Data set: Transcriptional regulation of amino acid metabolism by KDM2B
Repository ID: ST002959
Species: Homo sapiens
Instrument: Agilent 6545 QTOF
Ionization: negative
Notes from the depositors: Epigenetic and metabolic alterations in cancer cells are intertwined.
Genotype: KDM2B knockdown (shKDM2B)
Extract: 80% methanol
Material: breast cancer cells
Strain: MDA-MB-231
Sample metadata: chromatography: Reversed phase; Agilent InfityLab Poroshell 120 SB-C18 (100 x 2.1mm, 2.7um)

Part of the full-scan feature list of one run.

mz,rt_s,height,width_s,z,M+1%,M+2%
164.9263,769,1.1e5,9,-,-,-
199.0162,769,7.4e4,5,1,17,-
285.1705,769,5.3e4,8,-,-,-
597.0388,769,5.2e4,28,-,-,-
325.0091,769,1.5e5,90,-,-,-
279.0060,769,9.0e4,4,-,-,-
117.0179,772,2.6e5,732,-,-,-
142.9896,772,2.1e5,376,-,-,-
399.0091,772,1.2e5,4,-,-,-
193.0298,772,9.5e4,9,-,-,-
498.1712,772,5.5e4,4,-,-,-
287.1505,772,4.8e4,6,-,-,-
399.2021,772,4.5e4,6,-,-,-
423.0083,772,3.8e5,116,-,-,-
469.0289,772,3.1e5,111,-,-,-
447.0270,772,1.9e5,137,-,-,-
356.9984,772,1.6e5,70,-,-,-
265.0326,772,1.3e5,73,-,-,-
443.0152,772,1.3e5,123,-,-,-
495.0282,772,1.2e5,100,-,-,-
413.0048,772,1.2e5,137,-,-,-
257.1759,772,8.7e4,7,1,20,-
517.0311,772,8.0e4,33,-,-,-
288.1818,772,7.9e4,5,-,-,-
310.9945,772,6.6e4,12,-,-,-
340.1533,772,6.1e4,4,-,-,-
229.0086,772,5.8e4,6,-,-,-
452.0420,772,4.8e4,51,-,-,-
186.9978,772,4.3e4,6,-,-,-
485.3599,773,2.9e5,4,1,33,-
433.0119,773,2.1e5,150,1,12,-
300.1352,773,2.0e5,5,-,-,-
173.1171,773,1.5e5,4,-,-,-
431.0155,773,1.3e5,19,-,-,-
372.1338,773,1.1e5,5,-,-,-
527.0343,773,1.1e5,103,-,-,-
348.2012,773,1.1e5,6,1,28,-
477.0377,773,9.8e4,111,-,-,-
388.1066,773,9.7e4,4,-,-,-
251.0538,773,9.2e4,10,-,-,-
302.1315,773,6.6e4,5,-,-,-
225.1492,773,6.0e4,5,-,-,-
347.2050,773,5.7e4,3,-,-,-
507.3424,773,5.6e4,3,-,-,-
264.1586,773,5.5e4,4,-,-,-
365.0046,774,1.0e5,82,-,-,-
493.0130,774,8.7e4,4,-,-,-
573.0192,774,5.0e4,12,-,-,-
445.0119,774,1.2e5,122,1,19,-
230.0538,774,9.3e4,72,-,-,-
575.0158,774,5.8e4,8,-,-,-
597.0213,774,4.5e4,3,-,-,-
215.0415,774,4.5e4,9,-,-,-
408.9918,775,2.3e5,106,1,13,-
531.0102,775,1.1e5,79,-,-,-
395.0147,775,1.1e5,129,-,-,-
488.9997,775,7.0e4,10,-,-,-
139.0001,776,5.9e4,320,-,-,-
347.1972,777,1.3e5,4,-,-,-
541.0503,777,7.5e4,53,-,-,-
297.1469,777,6.8e4,6,-,-,-
399.0258,777,1.3e5,8,-,-,-
461.0442,777,1.2e5,73,-,-,-
327.0066,777,8.0e4,15,-,-,-
120.0442,777,5.6e4,6,-,-,-
424.0110,777,5.2e4,94,-,-,-
549.0003,778,5.2e4,4,-,-,-
456.0175,778,4.8e4,70,-,-,-
193.0993,779,2.4e5,7,-,-,-
302.9871,779,9.9e4,22,-,-,-
325.1846,779,1.8e5,116,-,-,-
252.9897,780,7.9e4,8,-,-,-
309.1711,780,7.7e4,4,-,-,-
287.1863,781,4.9e4,8,-,-,-
531.2454,781,4.8e4,6,-,-,-
250.9943,781,1.3e5,4,-,-,-
315.0076,781,8.2e4,49,-,-,-
96.9682,782,3.5e5,8,-,-,-
301.1663,782,1.7e5,4,1,18,-
332.0420,782,9.8e4,331,-,-,-
493.0493,782,8.7e4,11,-,-,-
326.9889,782,7.9e4,14,-,-,-
555.0290,782,6.6e4,59,-,-,-
337.2057,783,1.8e5,112,-,-,-
299.1868,783,1.0e5,15,-,-,-
259.1915,783,5.9e4,5,-,-,-
310.9942,783,5.6e4,8,-,-,-
437.0230,784,3.3e5,134,-,-,-
273.1710,784,3.1e5,4,1,13,-
304.2132,784,2.3e5,6,1,25,-
294.1837,784,1.2e5,6,-,-,-
272.1866,784,1.1e5,5,-,-,-
517.0116,784,7.6e4,4,-,-,-
290.1976,784,5.1e4,5,-,-,-
525.0201,784,1.0e5,63,-,-,-
549.0003,784,6.0e4,3,-,-,-
318.1454,785,2.5e5,4,-,-,-
607.0245,785,6.0e4,11,-,-,-
267.0064,785,4.4e4,11,-,-,-
150.0251,786,3.4e5,610,-,-,-
